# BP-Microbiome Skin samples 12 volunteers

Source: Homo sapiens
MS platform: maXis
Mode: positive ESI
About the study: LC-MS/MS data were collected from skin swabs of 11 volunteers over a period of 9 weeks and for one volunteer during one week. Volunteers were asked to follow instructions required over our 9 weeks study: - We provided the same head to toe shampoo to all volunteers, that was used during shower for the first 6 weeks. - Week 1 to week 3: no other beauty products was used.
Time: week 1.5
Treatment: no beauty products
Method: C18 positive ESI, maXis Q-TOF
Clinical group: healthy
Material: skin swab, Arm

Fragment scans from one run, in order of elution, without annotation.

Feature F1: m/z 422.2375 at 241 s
> (107.083, 24)
> (123.044, 29)
> (143.065, 27)
> (151.078, 28)
> (187.091, 28)
> (199.095, 27)
> (203.846, 31)
> (221.132, 27)
> (226.132, 25)
> (227.124, 100)
> (244.132, 27)
> (245.134, 60)
> (387.200, 42)
> (404.245, 25)

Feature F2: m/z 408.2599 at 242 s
> (125.097, 26)
> (149.098, 22)
> (157.095, 47)
> (175.097, 29)
> (178.066, 21)
> (183.066, 25)
> (213.178, 22)
> (215.147, 26)
> (231.123, 28)
> (245.144, 26)
> (373.219, 100)
> (391.211, 25)
> (391.244, 39)
> (393.225, 37)

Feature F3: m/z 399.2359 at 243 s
> (95.047, 21)
> (127.109, 20)
> (148.090, 21)
> (165.091, 23)
> (183.104, 21)
> (186.930, 21)
> (189.070, 20)
> (236.166, 19)
> (289.143, 22)
> (308.924, 24)
> (365.198, 22)
> (365.236, 29)
> (381.239, 26)
> (399.235, 100)

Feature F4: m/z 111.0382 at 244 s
> (87.998, 53)
> (96.005, 86)
> (105.012, 100)
> (106.031, 32)

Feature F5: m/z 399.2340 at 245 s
> (99.042, 15)
> (99.082, 17)
> (151.117, 16)
> (153.093, 15)
> (205.083, 21)
> (248.181, 17)
> (316.907, 19)
> (337.137, 20)
> (365.191, 22)
> (380.273, 16)
> (397.126, 21)
> (397.197, 16)
> (397.308, 15)
> (399.237, 100)

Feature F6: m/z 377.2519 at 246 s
> (125.063, 68)
> (125.094, 94)
> (149.093, 50)
> (179.072, 44)
> (217.145, 98)
> (231.110, 53)
> (254.059, 46)
> (256.066, 50)
> (277.174, 50)
> (313.216, 54)
> (325.159, 47)
> (359.244, 95)
> (360.243, 100)
> (375.169, 45)

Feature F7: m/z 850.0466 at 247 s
> (207.078, 30)
> (209.079, 33)
> (257.952, 25)
> (408.087, 27)
> (411.354, 27)
> (483.286, 30)
> (502.105, 40)
> (629.098, 26)
> (770.266, 26)
> (807.586, 29)
> (807.996, 100)
> (808.044, 26)
> (847.934, 32)
> (848.277, 34)

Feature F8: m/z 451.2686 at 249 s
> (167.072, 21)
> (203.103, 22)
> (225.078, 23)
> (229.008, 24)
> (287.165, 27)
> (335.182, 38)
> (337.121, 26)
> (339.100, 21)
> (405.296, 26)
> (431.256, 23)
> (437.247, 21)
> (449.211, 39)
> (449.247, 37)
> (451.266, 100)

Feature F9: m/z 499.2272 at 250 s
> (117.091, 11)
> (138.064, 13)
> (171.066, 9)
> (175.107, 9)
> (261.108, 100)
> (262.115, 29)
> (267.158, 12)
> (276.159, 11)
> (281.143, 9)
> (303.092, 9)
> (441.222, 9)
> (463.293, 10)
> (481.339, 9)
> (497.241, 16)

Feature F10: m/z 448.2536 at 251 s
> (97.099, 47)
> (169.086, 41)
> (227.126, 84)
> (243.121, 61)
> (244.132, 61)
> (245.136, 72)
> (269.137, 47)
> (279.186, 41)
> (299.150, 43)
> (323.198, 45)
> (413.214, 100)
> (414.282, 43)
> (431.222, 42)
> (433.286, 45)

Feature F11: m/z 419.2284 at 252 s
> (109.028, 60)
> (147.078, 52)
> (157.082, 67)
> (167.067, 47)
> (189.114, 52)
> (205.089, 58)
> (205.165, 63)
> (227.131, 48)
> (231.122, 88)
> (245.137, 100)
> (276.156, 50)
> (289.075, 53)
> (383.200, 69)
> (401.211, 83)

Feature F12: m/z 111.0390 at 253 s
> (87.003, 100)
> (88.024, 44)
> (97.029, 89)
> (99.011, 96)

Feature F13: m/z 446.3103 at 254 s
> (125.097, 37)
> (157.102, 42)
> (171.118, 35)
> (183.105, 32)
> (227.130, 100)
> (243.120, 34)
> (261.142, 38)
> (283.150, 35)
> (295.191, 35)
> (411.265, 44)
> (413.220, 58)
> (414.232, 41)
> (429.241, 36)
> (431.235, 57)

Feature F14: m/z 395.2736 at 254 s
> (118.084, 100)
> (123.081, 57)
> (139.035, 40)
> (171.123, 49)
> (175.154, 50)
> (183.109, 62)
> (209.111, 43)
> (215.107, 41)
> (233.166, 37)
> (235.095, 54)
> (275.156, 38)
> (377.174, 55)
> (393.225, 37)
> (393.300, 50)

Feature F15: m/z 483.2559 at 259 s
> (121.059, 32)
> (127.077, 33)
> (139.051, 39)
> (167.103, 33)
> (197.139, 42)
> (238.165, 35)
> (250.057, 35)
> (268.939, 35)
> (287.118, 32)
> (319.105, 38)
> (343.194, 41)
> (417.100, 42)
> (481.267, 48)
> (483.257, 100)

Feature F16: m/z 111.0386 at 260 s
> (88.020, 70)
> (97.040, 58)
> (99.015, 57)
> (99.952, 23)
> (100.032, 100)
> (101.059, 28)

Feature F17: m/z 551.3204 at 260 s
> (158.117, 48)
> (182.123, 48)
> (207.104, 51)
> (223.108, 48)
> (291.154, 48)
> (293.074, 48)
> (295.153, 48)
> (433.225, 49)
> (478.339, 60)
> (494.283, 47)
> (499.334, 48)
> (516.235, 92)
> (518.605, 48)
> (551.314, 100)

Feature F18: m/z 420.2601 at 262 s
> (204.139, 41)
> (210.127, 44)
> (227.122, 46)
> (229.150, 66)
> (230.143, 48)
> (243.161, 36)
> (261.126, 42)
> (306.274, 42)
> (367.242, 37)
> (369.270, 40)
> (385.224, 66)
> (385.254, 100)
> (385.380, 43)
> (420.265, 39)

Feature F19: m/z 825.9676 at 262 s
> (247.136, 51)
> (263.102, 43)
> (263.899, 71)
> (353.209, 47)
> (382.031, 47)
> (481.243, 49)
> (492.181, 47)
> (497.119, 43)
> (564.132, 51)
> (592.378, 48)
> (693.958, 49)
> (741.296, 52)
> (775.117, 54)
> (825.964, 100)

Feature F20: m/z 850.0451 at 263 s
> (140.066, 27)
> (163.042, 33)
> (264.074, 21)
> (266.158, 26)
> (285.040, 23)
> (287.185, 22)
> (295.123, 25)
> (395.040, 23)
> (409.143, 23)
> (536.287, 22)
> (551.162, 21)
> (675.988, 22)
> (676.005, 29)
> (808.008, 100)

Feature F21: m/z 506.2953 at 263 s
> (109.063, 40)
> (153.125, 36)
> (165.084, 35)
> (165.130, 42)
> (171.097, 33)
> (171.881, 33)
> (181.068, 36)
> (245.133, 100)
> (265.140, 40)
> (307.106, 37)
> (471.252, 70)
> (473.265, 42)
> (504.326, 37)
> (506.293, 34)

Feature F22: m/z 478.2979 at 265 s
> (121.104, 54)
> (146.093, 64)
> (161.096, 56)
> (177.130, 62)
> (237.105, 57)
> (245.138, 62)
> (262.110, 56)
> (283.194, 56)
> (414.837, 65)
> (419.250, 58)
> (419.335, 55)
> (421.140, 63)
> (425.259, 100)
> (443.267, 81)

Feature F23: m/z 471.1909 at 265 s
> (138.103, 51)
> (167.116, 37)
> (196.116, 44)
> (205.128, 45)
> (227.054, 71)
> (244.132, 45)
> (245.066, 53)
> (265.083, 36)
> (317.214, 40)
> (411.112, 37)
> (424.091, 44)
> (451.238, 53)
> (469.256, 37)
> (471.197, 100)

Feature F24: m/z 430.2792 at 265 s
> (125.097, 16)
> (154.086, 13)
> (171.101, 34)
> (181.127, 14)
> (189.112, 61)
> (203.140, 13)
> (227.130, 100)
> (245.140, 76)
> (245.178, 13)
> (349.056, 13)
> (365.130, 14)
> (397.228, 34)
> (415.234, 38)
> (423.780, 12)

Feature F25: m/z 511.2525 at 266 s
> (157.069, 46)
> (173.116, 41)
> (204.986, 41)
> (245.149, 46)
> (297.172, 41)
> (301.150, 43)
> (302.905, 40)
> (323.140, 53)
> (357.229, 43)
> (381.204, 46)
> (459.210, 43)
> (460.215, 40)
> (477.226, 40)
> (509.326, 100)

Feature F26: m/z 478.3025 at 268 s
> (85.031, 78)
> (133.088, 96)
> (140.069, 87)
> (204.076, 90)
> (211.128, 83)
> (217.138, 77)
> (233.080, 86)
> (287.067, 73)
> (289.102, 76)
> (289.176, 74)
> (325.084, 74)
> (375.211, 94)
> (443.367, 77)
> (457.201, 100)

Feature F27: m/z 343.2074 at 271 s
> (105.037, 36)
> (113.094, 33)
> (149.132, 32)
> (163.108, 39)
> (167.111, 51)
> (171.100, 36)
> (243.093, 32)
> (265.070, 36)
> (267.161, 38)
> (281.139, 32)
> (297.161, 41)
> (309.200, 34)
> (310.148, 33)
> (343.211, 100)

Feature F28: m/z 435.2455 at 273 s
> (105.073, 51)
> (123.121, 52)
> (132.963, 48)
> (160.048, 49)
> (176.087, 44)
> (245.139, 100)
> (261.145, 61)
> (267.054, 52)
> (295.095, 50)
> (371.164, 49)
> (387.212, 66)
> (399.259, 56)
> (401.253, 50)
> (421.177, 47)

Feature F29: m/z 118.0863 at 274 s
> (92.256, 16)
> (118.088, 100)

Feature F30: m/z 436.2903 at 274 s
> (109.103, 66)
> (113.096, 53)
> (127.077, 56)
> (140.066, 57)
> (186.031, 50)
> (189.116, 57)
> (201.119, 53)
> (209.117, 48)
> (252.948, 54)
> (259.154, 100)
> (273.075, 51)
> (307.197, 50)
> (399.256, 53)
> (401.204, 63)

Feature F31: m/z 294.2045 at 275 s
> (105.018, 76)
> (149.095, 71)
> (152.079, 95)
> (159.119, 82)
> (163.067, 56)
> (167.075, 83)
> (175.107, 77)
> (203.106, 67)
> (234.915, 100)
> (247.136, 71)
> (274.147, 73)
> (275.251, 74)
> (283.980, 64)
> (284.124, 98)

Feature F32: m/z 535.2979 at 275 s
> (95.049, 63)
> (169.106, 57)
> (217.120, 58)
> (231.128, 57)
> (294.211, 52)
> (299.176, 61)
> (305.099, 71)
> (313.673, 56)
> (351.239, 56)
> (377.190, 61)
> (398.874, 70)
> (404.084, 67)
> (518.310, 57)
> (533.302, 100)

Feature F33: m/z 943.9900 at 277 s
> (172.058, 43)
> (208.066, 46)
> (209.079, 45)
> (223.084, 42)
> (284.184, 40)
> (293.165, 40)
> (325.188, 47)
> (479.217, 44)
> (509.307, 43)
> (532.853, 41)
> (588.292, 40)
> (594.368, 43)
> (757.152, 41)
> (943.986, 100)

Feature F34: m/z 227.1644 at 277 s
> (83.084, 40)
> (126.101, 40)
> (127.108, 25)
> (135.120, 41)
> (139.112, 34)
> (149.059, 100)
> (187.006, 36)
> (189.122, 36)

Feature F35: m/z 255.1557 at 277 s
> (109.065, 72)
> (111.080, 100)
> (117.089, 53)
> (125.130, 58)
> (139.072, 66)
> (152.150, 59)
> (168.091, 76)
> (183.179, 72)
> (192.999, 72)
> (195.142, 85)
> (195.181, 59)
> (221.146, 71)
> (238.945, 61)
> (239.141, 58)

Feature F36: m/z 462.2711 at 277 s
> (93.069, 78)
> (125.057, 53)
> (125.090, 51)
> (213.120, 50)
> (223.131, 61)
> (227.125, 49)
> (245.059, 48)
> (245.136, 100)
> (263.076, 55)
> (279.170, 56)
> (284.057, 56)
> (341.017, 55)
> (349.134, 57)
> (445.231, 50)

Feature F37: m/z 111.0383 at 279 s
> (74.973, 100)
> (76.082, 72)
> (93.071, 67)
> (97.029, 39)
> (99.098, 28)
> (108.017, 88)

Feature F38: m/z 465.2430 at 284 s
> (105.033, 25)
> (121.102, 26)
> (125.092, 25)
> (149.022, 46)
> (228.136, 27)
> (237.080, 28)
> (241.139, 42)
> (245.148, 27)
> (249.110, 29)
> (337.053, 28)
> (341.101, 51)
> (429.251, 29)
> (463.144, 25)
> (465.247, 100)

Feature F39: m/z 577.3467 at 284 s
> (107.071, 54)
> (109.099, 49)
> (247.133, 55)
> (254.195, 53)
> (341.109, 46)
> (356.283, 50)
> (365.286, 100)
> (375.162, 52)
> (383.194, 49)
> (441.201, 46)
> (455.250, 53)
> (477.187, 56)
> (519.262, 47)
> (577.349, 58)

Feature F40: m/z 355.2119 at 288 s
> (107.084, 31)
> (117.089, 27)
> (121.107, 30)
> (136.074, 27)
> (167.106, 100)
> (169.036, 28)
> (177.128, 35)
> (189.111, 26)
> (229.197, 26)
> (231.218, 29)
> (257.160, 29)
> (285.067, 26)
> (337.194, 32)
> (338.361, 24)

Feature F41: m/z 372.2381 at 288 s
> (107.085, 25)
> (122.108, 27)
> (122.960, 22)
> (167.108, 100)
> (189.112, 29)
> (209.122, 27)
> (228.130, 28)
> (295.129, 21)
> (310.950, 20)
> (337.205, 31)
> (339.213, 28)
> (343.179, 23)
> (355.206, 26)
> (358.196, 28)

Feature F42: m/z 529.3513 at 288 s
> (113.060, 35)
> (125.097, 43)
> (152.081, 25)
> (175.112, 26)
> (209.160, 35)
> (215.139, 28)
> (227.161, 40)
> (287.249, 27)
> (389.449, 26)
> (393.899, 33)
> (411.656, 31)
> (475.256, 27)
> (477.315, 37)
> (529.352, 100)

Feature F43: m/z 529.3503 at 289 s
> (143.086, 9)
> (154.074, 9)
> (171.097, 10)
> (191.117, 9)
> (199.092, 11)
> (207.109, 11)
> (288.207, 9)
> (341.208, 10)
> (375.188, 10)
> (431.026, 10)
> (498.503, 9)
> (500.716, 12)
> (527.292, 10)
> (529.348, 100)

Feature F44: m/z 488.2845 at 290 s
> (99.040, 55)
> (119.083, 59)
> (147.117, 54)
> (209.148, 60)
> (227.126, 61)
> (245.138, 59)
> (247.179, 54)
> (277.134, 63)
> (279.190, 57)
> (303.372, 59)
> (453.249, 100)
> (453.330, 96)
> (471.303, 59)
> (472.443, 68)

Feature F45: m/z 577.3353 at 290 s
> (107.048, 47)
> (145.100, 47)
> (161.098, 43)
> (199.092, 47)
> (227.130, 58)
> (230.155, 62)
> (231.131, 43)
> (307.116, 45)
> (479.147, 50)
> (525.276, 80)
> (538.157, 50)
> (544.264, 49)
> (544.294, 100)
> (577.328, 95)

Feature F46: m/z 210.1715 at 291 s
> (87.046, 26)
> (100.100, 100)
> (101.115, 21)
> (107.071, 30)
> (121.063, 22)
> (141.079, 20)
> (149.061, 38)
> (150.068, 28)
> (151.095, 30)
> (165.135, 32)
> (175.094, 16)

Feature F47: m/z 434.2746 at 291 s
> (85.029, 83)
> (87.890, 82)
> (127.110, 72)
> (141.994, 85)
> (161.098, 100)
> (201.083, 80)
> (229.140, 67)
> (245.132, 74)
> (335.183, 71)
> (337.199, 64)
> (397.149, 78)
> (399.226, 85)
> (416.227, 70)
> (432.248, 79)

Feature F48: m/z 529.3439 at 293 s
> (102.068, 23)
> (137.059, 21)
> (140.068, 20)
> (203.146, 19)
> (207.138, 27)
> (315.196, 20)
> (320.181, 20)
> (325.170, 20)
> (326.652, 20)
> (382.218, 32)
> (472.660, 19)
> (498.490, 19)
> (501.117, 19)
> (529.347, 100)

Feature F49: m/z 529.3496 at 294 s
> (95.049, 28)
> (174.108, 35)
> (211.128, 32)
> (267.038, 31)
> (269.226, 28)
> (271.157, 26)
> (274.164, 25)
> (286.105, 37)
> (289.180, 29)
> (349.227, 30)
> (477.307, 30)
> (477.400, 30)
> (478.300, 33)
> (529.349, 100)

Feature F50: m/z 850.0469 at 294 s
> (124.078, 32)
> (197.080, 34)
> (225.003, 38)
> (250.186, 30)
> (327.217, 35)
> (353.236, 32)
> (371.122, 33)
> (407.120, 31)
> (451.960, 48)
> (461.238, 33)
> (640.619, 39)
> (676.733, 34)
> (808.000, 100)
> (832.463, 33)

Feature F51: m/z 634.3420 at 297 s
> (146.091, 55)
> (227.120, 53)
> (231.128, 64)
> (269.875, 49)
> (309.137, 55)
> (316.181, 67)
> (359.182, 100)
> (391.209, 55)
> (411.213, 53)
> (471.260, 65)
> (519.279, 50)
> (599.288, 60)
> (599.300, 52)
> (631.339, 52)

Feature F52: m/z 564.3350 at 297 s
> (140.068, 60)
> (173.095, 67)
> (182.123, 59)
> (273.052, 58)
> (317.193, 56)
> (338.101, 55)
> (381.239, 59)
> (388.160, 48)
> (445.257, 56)
> (529.303, 57)
> (533.321, 50)
> (561.345, 100)
> (562.340, 75)
> (564.343, 49)

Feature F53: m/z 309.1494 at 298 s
> (107.047, 23)
> (123.079, 16)
> (137.060, 18)
> (161.062, 18)
> (162.067, 27)
> (170.069, 16)
> (183.077, 17)
> (185.108, 21)
> (207.075, 19)
> (210.113, 17)
> (222.933, 16)
> (253.090, 16)
> (307.195, 22)
> (309.146, 100)

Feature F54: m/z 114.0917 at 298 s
> (79.218, 17)
> (114.091, 100)

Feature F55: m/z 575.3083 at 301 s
> (125.097, 37)
> (175.102, 33)
> (227.129, 100)
> (245.134, 58)
> (279.190, 34)
> (354.204, 32)
> (383.200, 35)
> (397.414, 33)
> (401.213, 52)
> (421.247, 33)
> (456.209, 37)
> (523.364, 35)
> (557.303, 43)
> (558.300, 36)

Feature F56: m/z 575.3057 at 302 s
> (168.099, 33)
> (175.138, 38)
> (199.098, 53)
> (213.120, 42)
> (227.127, 56)
> (227.173, 41)
> (321.214, 40)
> (387.209, 100)
> (388.199, 48)
> (416.231, 51)
> (506.306, 33)
> (507.389, 34)
> (555.726, 35)
> (558.297, 38)

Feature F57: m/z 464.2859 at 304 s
> (97.064, 43)
> (98.862, 42)
> (125.101, 42)
> (153.073, 55)
> (166.059, 44)
> (203.134, 53)
> (227.133, 43)
> (257.186, 48)
> (276.198, 47)
> (329.204, 47)
> (383.205, 51)
> (403.273, 44)
> (429.241, 100)
> (429.315, 54)

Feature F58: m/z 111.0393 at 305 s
> (79.018, 58)
> (87.005, 78)
> (88.024, 74)
> (99.010, 100)
> (100.032, 55)
> (109.036, 67)
> (109.069, 31)
> (111.038, 56)

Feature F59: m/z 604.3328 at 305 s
> (83.088, 80)
> (111.080, 71)
> (153.091, 82)
> (191.101, 67)
> (227.133, 69)
> (328.217, 76)
> (342.932, 68)
> (380.215, 76)
> (411.918, 80)
> (417.246, 100)
> (437.260, 72)
> (479.334, 81)
> (602.407, 71)
> (604.340, 69)

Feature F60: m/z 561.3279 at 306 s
> (125.094, 54)
> (250.151, 45)
> (355.210, 48)
> (356.217, 55)
> (369.224, 68)
> (373.229, 88)
> (387.240, 69)
> (402.226, 62)
> (415.237, 51)
> (525.301, 86)
> (526.318, 49)
> (543.315, 100)
> (544.312, 49)
> (559.279, 45)

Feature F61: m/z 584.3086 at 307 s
> (123.119, 83)
> (161.139, 77)
> (221.046, 79)
> (245.065, 78)
> (255.153, 74)
> (290.151, 67)
> (330.161, 67)
> (409.260, 72)
> (410.218, 75)
> (525.290, 65)
> (539.196, 63)
> (545.269, 77)
> (552.843, 69)
> (584.317, 100)

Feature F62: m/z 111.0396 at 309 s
> (87.001, 100)
> (96.005, 74)
> (99.011, 86)

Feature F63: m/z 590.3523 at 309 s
> (120.984, 45)
> (149.061, 44)
> (172.118, 53)
> (197.119, 46)
> (217.129, 39)
> (227.128, 59)
> (244.123, 46)
> (367.256, 41)
> (369.194, 50)
> (379.242, 40)
> (413.213, 74)
> (534.792, 42)
> (555.325, 67)
> (573.331, 100)

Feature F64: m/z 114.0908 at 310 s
> (114.091, 100)
> (114.288, 10)

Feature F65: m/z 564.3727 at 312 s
> (99.048, 60)
> (125.045, 68)
> (199.134, 66)
> (215.130, 77)
> (225.158, 63)
> (233.081, 86)
> (236.132, 73)
> (294.201, 89)
> (359.250, 88)
> (365.202, 61)
> (367.233, 67)
> (547.351, 100)
> (550.467, 76)
> (561.256, 66)

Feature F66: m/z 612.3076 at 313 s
> (133.085, 73)
> (197.122, 100)
> (199.033, 66)
> (231.127, 52)
> (247.067, 58)
> (259.199, 55)
> (306.155, 63)
> (351.179, 53)
> (423.203, 56)
> (477.256, 68)
> (498.308, 55)
> (562.358, 54)
> (596.386, 56)
> (612.312, 90)

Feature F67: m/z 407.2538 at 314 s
> (109.107, 66)
> (121.038, 35)
> (123.119, 38)
> (151.114, 45)
> (166.941, 44)
> (209.122, 40)
> (211.128, 38)
> (262.870, 35)
> (300.884, 38)
> (309.165, 43)
> (345.214, 40)
> (389.239, 36)
> (398.687, 55)
> (407.255, 100)

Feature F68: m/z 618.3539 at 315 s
> (153.953, 48)
> (161.063, 44)
> (189.110, 44)
> (201.113, 54)
> (227.126, 68)
> (243.150, 53)
> (312.076, 45)
> (397.222, 71)
> (405.224, 47)
> (413.211, 100)
> (439.757, 46)
> (501.330, 48)
> (583.311, 96)
> (584.310, 71)

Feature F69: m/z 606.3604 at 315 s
> (229.119, 85)
> (241.150, 83)
> (267.194, 90)
> (268.166, 79)
> (273.114, 82)
> (279.186, 96)
> (291.099, 78)
> (311.213, 86)
> (329.240, 90)
> (341.189, 83)
> (383.234, 79)
> (534.386, 100)
> (555.379, 83)
> (574.291, 86)

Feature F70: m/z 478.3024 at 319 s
> (97.099, 38)
> (107.073, 41)
> (125.094, 51)
> (163.075, 41)
> (173.108, 39)
> (189.112, 43)
> (227.125, 45)
> (245.140, 49)
> (273.173, 100)
> (274.173, 43)
> (443.261, 52)
> (444.269, 56)
> (459.194, 69)
> (461.267, 67)

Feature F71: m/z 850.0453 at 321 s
> (225.081, 45)
> (259.093, 53)
> (268.274, 57)
> (296.038, 52)
> (307.043, 51)
> (385.212, 57)
> (393.311, 54)
> (437.191, 100)
> (453.190, 55)
> (583.355, 46)
> (761.408, 64)
> (769.471, 48)
> (807.994, 73)
> (809.022, 51)

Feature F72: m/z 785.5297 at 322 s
> (268.263, 100)
> (269.268, 16)
> (335.310, 5)
> (335.386, 3)
> (370.807, 4)
> (371.326, 62)
> (372.331, 11)
> (393.309, 18)
> (575.965, 4)
> (655.064, 3)
> (663.445, 4)
> (734.146, 3)
> (745.143, 3)
> (781.439, 4)

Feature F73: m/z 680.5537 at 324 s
> (124.047, 26)
> (241.876, 22)
> (244.929, 24)
> (263.131, 27)
> (279.090, 23)
> (335.296, 23)
> (393.305, 100)
> (394.313, 36)
> (425.861, 25)
> (427.294, 27)
> (437.272, 23)
> (505.277, 21)
> (601.309, 24)
> (647.318, 22)

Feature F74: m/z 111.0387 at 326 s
> (87.003, 70)
> (88.023, 100)
> (93.890, 36)
> (100.911, 11)
> (109.015, 40)
> (109.040, 67)

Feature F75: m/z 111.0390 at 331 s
> (88.021, 82)
> (97.029, 73)
> (98.898, 31)
> (99.011, 100)
> (109.034, 58)

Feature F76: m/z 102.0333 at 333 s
> (88.021, 100)
> (88.065, 12)
> (92.019, 30)

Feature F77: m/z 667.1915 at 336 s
> (249.134, 10)
> (321.150, 12)
> (337.110, 13)
> (351.128, 11)
> (353.078, 100)
> (354.081, 19)
> (354.990, 10)
> (355.078, 13)
> (369.271, 11)
> (391.149, 12)
> (536.347, 10)
> (547.207, 11)
> (577.164, 10)
> (604.390, 11)

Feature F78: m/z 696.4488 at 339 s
> (95.086, 4)
> (125.097, 6)
> (158.049, 7)
> (183.175, 20)
> (323.192, 8)
> (325.184, 4)
> (340.216, 100)
> (341.217, 18)
> (342.218, 5)
> (345.178, 6)
> (367.154, 6)
> (397.163, 4)
> (408.167, 5)
> (694.378, 5)

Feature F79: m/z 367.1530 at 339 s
> (95.088, 15)
> (109.103, 12)
> (141.126, 20)
> (166.983, 23)
> (167.106, 15)
> (167.172, 9)
> (177.090, 14)
> (227.185, 11)
> (259.141, 14)
> (289.213, 9)
> (321.709, 21)
> (324.156, 12)
> (365.164, 14)
> (367.150, 100)

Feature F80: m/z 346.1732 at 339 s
> (88.892, 4)
> (101.025, 8)
> (131.067, 5)
> (138.136, 4)
> (144.990, 5)
> (162.946, 6)
> (163.003, 100)
> (164.004, 7)
> (164.997, 5)
> (181.017, 12)
> (217.147, 6)
> (311.266, 4)
> (329.277, 4)
> (346.172, 6)

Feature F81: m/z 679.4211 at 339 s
> (171.126, 8)
> (183.174, 20)
> (185.078, 8)
> (241.190, 7)
> (340.217, 100)
> (340.285, 10)
> (341.220, 21)
> (342.218, 8)
> (345.175, 14)
> (367.156, 13)
> (397.152, 10)
> (457.288, 9)
> (475.256, 8)
> (677.414, 9)

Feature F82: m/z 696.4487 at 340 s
> (158.046, 21)
> (163.060, 8)
> (181.158, 7)
> (183.174, 26)
> (203.151, 6)
> (227.128, 7)
> (324.197, 6)
> (340.215, 100)
> (341.220, 27)
> (342.210, 11)
> (397.165, 7)
> (501.148, 8)
> (519.150, 8)
> (683.313, 11)

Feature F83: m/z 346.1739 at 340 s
> (95.086, 7)
> (125.097, 7)
> (159.031, 7)
> (163.004, 100)
> (163.037, 10)
> (164.003, 6)
> (165.001, 12)
> (181.017, 19)
> (229.167, 7)
> (237.178, 7)
> (293.250, 8)
> (327.251, 10)
> (344.214, 9)
> (346.171, 11)

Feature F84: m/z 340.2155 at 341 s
> (95.084, 45)
> (96.884, 10)
> (109.104, 11)
> (158.050, 19)
> (159.053, 11)
> (183.174, 100)
> (184.175, 33)
> (200.207, 10)
> (204.960, 10)
> (219.196, 10)
> (293.720, 11)
> (324.205, 21)
> (338.099, 12)
> (340.213, 32)

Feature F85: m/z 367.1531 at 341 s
> (136.073, 14)
> (149.105, 10)
> (166.975, 37)
> (190.137, 17)
> (245.149, 20)
> (289.260, 19)
> (305.203, 34)
> (307.012, 12)
> (311.237, 13)
> (324.367, 14)
> (324.392, 10)
> (351.176, 16)
> (365.133, 25)
> (367.152, 100)

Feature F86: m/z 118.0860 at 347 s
> (95.334, 20)
> (118.086, 100)

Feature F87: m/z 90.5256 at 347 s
> (79.025, 18)
> (88.024, 100)

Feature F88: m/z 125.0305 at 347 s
> (83.057, 100)
> (125.030, 88)

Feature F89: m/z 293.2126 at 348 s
> (99.046, 95)
> (125.057, 52)
> (131.090, 58)
> (165.020, 97)
> (210.156, 78)
> (221.128, 80)
> (223.134, 100)
> (229.188, 80)
> (237.117, 75)
> (250.963, 66)
> (253.217, 49)
> (277.177, 74)
> (277.217, 86)
> (291.188, 77)

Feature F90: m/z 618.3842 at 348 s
> (97.025, 45)
> (103.041, 43)
> (139.079, 43)
> (143.110, 43)
> (149.059, 44)
> (179.141, 49)
> (189.112, 55)
> (227.130, 69)
> (281.196, 43)
> (315.189, 51)
> (355.237, 43)
> (413.260, 100)
> (427.284, 43)
> (494.379, 48)

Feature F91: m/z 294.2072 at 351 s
> (90.977, 86)
> (155.070, 86)
> (162.099, 83)
> (192.083, 100)
> (193.900, 23)
> (208.976, 66)
> (275.199, 59)
> (277.207, 44)
> (294.208, 78)
